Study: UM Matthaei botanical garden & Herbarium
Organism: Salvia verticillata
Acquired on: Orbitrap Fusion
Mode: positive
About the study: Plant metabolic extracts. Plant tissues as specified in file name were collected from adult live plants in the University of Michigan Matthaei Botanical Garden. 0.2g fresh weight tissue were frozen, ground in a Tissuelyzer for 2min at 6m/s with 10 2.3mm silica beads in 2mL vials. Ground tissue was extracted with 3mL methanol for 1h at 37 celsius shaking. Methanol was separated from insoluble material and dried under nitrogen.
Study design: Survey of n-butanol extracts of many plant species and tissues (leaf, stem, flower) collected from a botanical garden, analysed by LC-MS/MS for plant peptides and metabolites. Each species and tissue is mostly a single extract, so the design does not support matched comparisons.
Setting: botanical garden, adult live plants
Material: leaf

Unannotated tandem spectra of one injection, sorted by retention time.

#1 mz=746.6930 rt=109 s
Peak m/z:
274.873 122.925 206.886 290.849 190.912 258.898 62.897 57.911
I:
100.0 60.3 57.3 41.6 27.5 18.3 6.1 4.9

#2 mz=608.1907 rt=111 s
Peak m/z:
365.105 266.075 134.033 494.846 606.308 118.891 66.906
I:
100.0 72.9 10.6 6.3 5.7 4.3 3.6

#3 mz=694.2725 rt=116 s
Peak m/z:
306.133 532.217 191.070 116.071 694.267
I:
100.0 15.6 11.9 5.2 2.2

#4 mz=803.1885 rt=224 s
Peak m/z:
479.082 303.050 641.131 334.837 746.427 334.876 465.100 423.394 334.790 267.182 122.062 203.062
I:
100.0 46.9 12.4 6.2 5.2 4.4 3.9 2.7 2.6 2.5 2.5 2.2

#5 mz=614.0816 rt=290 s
Peak m/z:
361.023 547.076 487.054 523.076 343.013 379.033 385.022 505.064 511.056 591.066 403.033 529.069 427.031 415.033 565.085 573.053 361.068 325.002 82.911 295.226 604.121 536.934 140.129 469.541 177.855
I:
100.0 32.8 27.1 24.2 22.3 17.3 14.3 13.3 12.1 11.6 9.3 9.2 8.5 8.4 7.0 6.5 6.0 5.6 5.3 5.2 5.0 5.0 4.6 4.4 4.4

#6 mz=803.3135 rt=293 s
Peak m/z:
429.120 309.078 327.089 321.078 411.108 267.068 339.089 369.099 367.117 428.114 366.113 281.046 410.102 308.071 234.989 351.089 470.145 265.088 277.089 333.079 233.982 174.969 215.972 350.104 383.159
I:
100.0 54.1 14.6 12.0 10.4 9.6 9.0 6.6 6.0 5.9 5.0 3.9 3.6 3.3 2.9 2.7 2.7 2.7 2.4 1.8 1.6 1.6 1.3 1.1 1.0

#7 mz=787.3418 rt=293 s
Peak m/z:
413.148 147.044 479.082 303.050 293.106 431.158 311.116 641.134 251.095 291.086 269.106 454.177 233.083 787.336 165.054 353.127 309.096 119.049 334.132
I:
100.0 73.0 51.4 47.9 36.7 18.4 10.6 4.0 4.0 3.8 2.7 2.3 2.1 2.0 1.7 1.4 1.3 1.1 1.1

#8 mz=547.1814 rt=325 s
Peak m/z:
547.177 341.138 369.133 294.088 367.117 337.107 357.133 323.091 385.128 326.114 307.095 309.112 339.124 325.107 431.190 410.837 329.141
I:
100.0 71.3 55.3 28.6 17.9 16.6 15.8 11.7 11.3 9.5 8.7 8.2 8.2 8.0 7.5 6.6 6.3

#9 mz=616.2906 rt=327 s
Peak m/z:
451.226 291.195 469.237 334.892 231.045 334.927 367.194 541.257 348.198 145.060 453.033 401.204 289.346 58.080 54.085 56.898
I:
100.0 36.6 26.6 11.3 10.9 10.9 10.7 8.0 7.8 6.5 6.0 5.8 5.6 4.6 4.4 4.3

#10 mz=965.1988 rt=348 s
Peak m/z:
613.133 437.086 177.055 287.055 286.047 334.924 789.166 334.967 965.190 419.078 145.029 746.389 159.052
I:
100.0 24.9 24.6 14.5 11.9 4.1 3.4 3.3 3.3 2.9 2.0 1.5 1.2

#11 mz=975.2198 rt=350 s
Peak m/z:
147.044 287.055 246.052 163.039 625.117 339.070 285.039 303.050 259.061 257.044 119.049 275.054 321.060 175.039 247.060 161.873 191.034 405.755 205.096 72.944
I:
100.0 45.6 18.9 12.2 11.1 7.7 4.4 4.3 4.1 3.4 3.4 2.3 2.3 2.0 1.9 1.6 1.6 1.4 1.2 1.1

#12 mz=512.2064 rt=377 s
Peak m/z:
512.205 476.229 335.012 192.088 227.083 334.970 397.238 86.097 369.154 432.657 173.201 224.933 82.908 136.061 141.088 53.009 326.078
I:
100.0 14.8 14.2 10.5 9.3 9.2 6.1 5.3 4.8 4.6 4.6 4.4 4.0 4.0 3.9 3.8 3.7

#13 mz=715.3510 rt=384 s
Peak m/z:
715.349 91.816 553.294 75.774 110.939 64.524 80.740 60.457 53.811 65.738 52.126 57.647 58.885
I:
100.0 13.2 10.5 7.4 6.7 6.5 6.5 6.3 6.0 5.8 5.7 5.6 5.3

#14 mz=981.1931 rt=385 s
Peak m/z:
345.097 629.128 344.088 334.974 315.086 746.149 326.078 335.011 565.448 82.902 301.890 104.067 251.266
I:
100.0 97.7 33.9 18.9 16.4 11.5 10.5 10.4 7.1 6.7 6.5 5.6 5.5

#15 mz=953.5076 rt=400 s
Peak m/z:
953.505 747.524 931.732 492.686 180.184
I:
100.0 13.4 6.4 5.3 5.2

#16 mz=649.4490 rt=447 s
Peak m/z:
223.130 177.088 253.140 207.099 193.119 299.182 269.171 131.107 283.151 369.224 59.050 339.214 251.124 297.166 267.156 293.171 433.276 383.241
I:
100.0 89.3 62.6 52.7 37.0 9.0 8.7 4.7 4.7 4.0 3.2 2.3 2.2 1.9 1.8 1.3 1.2 1.2

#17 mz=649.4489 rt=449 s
Peak m/z:
223.130 177.088 253.140 207.099 193.120 269.172 299.182 369.224 131.107 283.151 59.050 251.124 339.214 297.166 383.239 207.078 179.104 239.161 499.324
I:
100.0 95.8 61.3 55.6 36.8 7.8 7.6 5.2 5.0 4.4 3.1 2.5 2.4 2.3 1.3 1.2 1.2 1.1 1.1

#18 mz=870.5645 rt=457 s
Peak m/z:
870.564 592.267 519.239 531.239 591.260 520.246 548.278 533.253 459.218 838.538 593.274 492.252 460.226 560.239 516.251 532.248 594.280 505.221 503.244 491.246 577.245
I:
100.0 23.8 12.1 11.4 10.2 8.8 5.7 4.6 3.5 3.3 3.3 3.0 2.4 1.6 1.6 1.0 1.0 0.9 0.6 0.6 0.5

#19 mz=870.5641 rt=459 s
Peak m/z:
870.563 592.267 531.239 519.238 591.259 520.246 533.254 548.278 593.274 459.217 838.535 492.251 460.225 560.242 516.251 594.281 532.248 503.243 505.225 577.249 534.258
I:
100.0 24.4 11.9 11.2 11.0 8.6 6.2 5.8 4.0 3.1 3.1 2.2 2.2 1.5 1.5 1.5 1.1 0.9 0.8 0.8 0.7

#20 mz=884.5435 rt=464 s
Peak m/z:
884.543 605.239 545.218 606.246 533.218 547.234 534.225 852.517 562.257 607.254 574.219 474.206 546.223 530.230 517.222 506.230 473.195 573.214 590.250 502.239 500.224 579.262 501.194 608.257 519.205 548.237 594.278 591.227 856.545
I:
100.0 35.3 32.6 27.8 17.7 9.7 8.9 7.6 6.8 4.5 3.9 3.3 3.2 2.9 2.7 2.5 2.4 1.7 1.0 0.9 0.8 0.7 0.7 0.7 0.6 0.6 0.5 0.5 0.5

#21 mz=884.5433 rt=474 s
Peak m/z:
884.543 605.239 545.218 606.246 533.217 547.234 534.225 852.516 562.257 607.254 574.219 546.224 474.205 517.223 530.230 506.230 473.197 573.211 608.259 594.282 593.274 500.223 502.241 529.222 824.524 590.256 866.531 548.239 501.194 577.242 579.261 505.223
I:
100.0 34.8 33.8 26.4 17.3 9.6 8.6 7.4 7.0 4.6 4.5 3.2 3.1 3.1 3.1 2.4 2.3 1.6 1.1 1.0 1.0 0.9 0.8 0.8 0.8 0.8 0.7 0.7 0.7 0.6 0.6 0.6

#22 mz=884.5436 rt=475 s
Peak m/z:
884.543 605.239 545.218 606.246 533.217 547.234 534.225 852.517 562.258 607.254 574.219 546.223 530.231 473.196 474.204 517.223 506.231 573.214 594.282 502.240 590.250 500.219 579.258 608.259 593.271 577.242 866.532 501.195 505.223 519.206 548.236 529.220 824.526
I:
100.0 35.8 34.4 27.9 17.1 9.6 9.2 7.3 6.5 4.9 4.3 3.1 3.1 3.1 3.0 2.9 2.3 1.8 1.1 1.0 1.0 1.0 0.8 0.8 0.8 0.8 0.7 0.7 0.6 0.6 0.6 0.6 0.6

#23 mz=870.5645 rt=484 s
Peak m/z:
870.564 592.267 519.238 531.239 591.260 520.246 548.278 533.254 593.274 459.217 492.252 838.539 460.224 560.241 516.252 594.279 532.246 505.222 503.241 577.242 576.270
I:
100.0 24.5 12.3 12.2 11.2 8.9 6.0 5.8 4.2 3.4 3.3 3.1 2.6 2.0 1.6 1.3 1.2 1.0 0.7 0.7 0.5

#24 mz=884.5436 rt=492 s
Peak m/z:
884.543 605.239 545.218 606.246 533.218 547.233 534.224 852.517 562.257 607.254 574.221 546.224 517.223 474.206 473.197 530.231 506.230 573.210 594.278 500.224 590.248 608.262 593.273 529.224 579.259 519.203 501.192 548.237 475.212 502.230 592.265 783.518 866.527 505.226 824.519
I:
100.0 37.2 35.0 28.9 17.2 10.1 8.3 7.3 7.0 5.0 4.1 3.5 3.0 3.0 2.9 2.5 2.0 1.6 1.4 1.2 1.1 1.0 0.9 0.8 0.8 0.8 0.8 0.7 0.7 0.7 0.6 0.6 0.6 0.6 0.6

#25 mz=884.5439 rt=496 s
Peak m/z:
884.543 605.239 545.218 606.246 533.218 547.234 534.224 852.518 562.257 607.255 574.220 474.205 517.222 530.232 546.222 473.197 506.230 573.213 594.277 593.276 500.220 608.259 590.252 866.513 529.224 505.223 824.531 577.240 502.234 592.268 869.523 519.203 548.237 475.212 579.263
I:
100.0 33.6 30.5 25.3 15.7 9.2 7.8 7.2 6.6 4.6 4.5 2.8 2.8 2.7 2.6 2.6 2.5 1.8 1.3 1.2 1.2 1.1 0.9 0.8 0.7 0.6 0.6 0.6 0.6 0.5 0.5 0.5 0.5 0.5 0.5

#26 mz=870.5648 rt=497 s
Peak m/z:
870.564 592.267 519.239 531.239 591.260 520.247 533.254 548.278 593.275 459.217 838.538 492.252 460.225 560.241 516.253 594.282 532.246 505.219 503.238 534.257 855.544 559.231
I:
100.0 24.9 11.6 11.4 10.5 8.8 6.2 6.0 4.0 3.5 3.1 2.5 2.4 1.8 1.3 1.2 1.2 1.0 0.7 0.6 0.6 0.6

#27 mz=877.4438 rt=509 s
Peak m/z:
599.219 877.442 335.258 282.979 300.991 617.228 317.179 313.273 119.018 612.489 376.981 74.009 111.006
I:
100.0 56.7 20.1 19.4 13.6 11.1 10.8 5.9 5.3 5.2 4.8 4.1 3.9

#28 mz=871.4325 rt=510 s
Peak m/z:
333.151 313.273 372.989 611.218 335.258 593.281 633.203 615.193 354.976 298.951 407.186 533.256 592.268 198.969 336.968 262.931 593.203 280.942 385.202 573.486 95.086 312.966 414.013 449.199 329.177 334.152 81.070 555.174 230.995 318.958 634.238 427.214 652.248 517.227 396.003 273.006
I:
100.0 77.1 62.9 55.4 49.4 37.2 28.1 27.7 26.0 22.0 21.5 20.7 14.1 11.7 11.2 9.7 8.1 7.6 7.5 5.6 4.4 4.2 4.2 3.9 3.8 3.2 3.1 3.0 2.9 2.9 2.8 2.6 2.5 2.5 2.4 2.4

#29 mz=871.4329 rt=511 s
Peak m/z:
333.151 313.273 372.988 335.258 611.218 633.200 354.978 298.952 615.192 593.283 407.187 533.253 198.969 262.931 592.268 385.204 336.969 280.941 593.194 334.152 329.178 313.310 389.177 871.427 230.996 551.203 312.967 414.014 611.015 281.787 318.957 121.101 95.086 316.963 454.084 270.955
I:
100.0 64.7 51.9 46.3 42.9 27.5 23.2 22.5 21.4 21.4 13.9 11.4 11.0 8.5 8.0 7.4 7.2 6.3 4.5 4.4 4.2 3.8 3.5 3.4 3.4 3.4 3.3 3.3 2.5 2.3 2.3 2.3 2.3 2.2 2.2 2.1
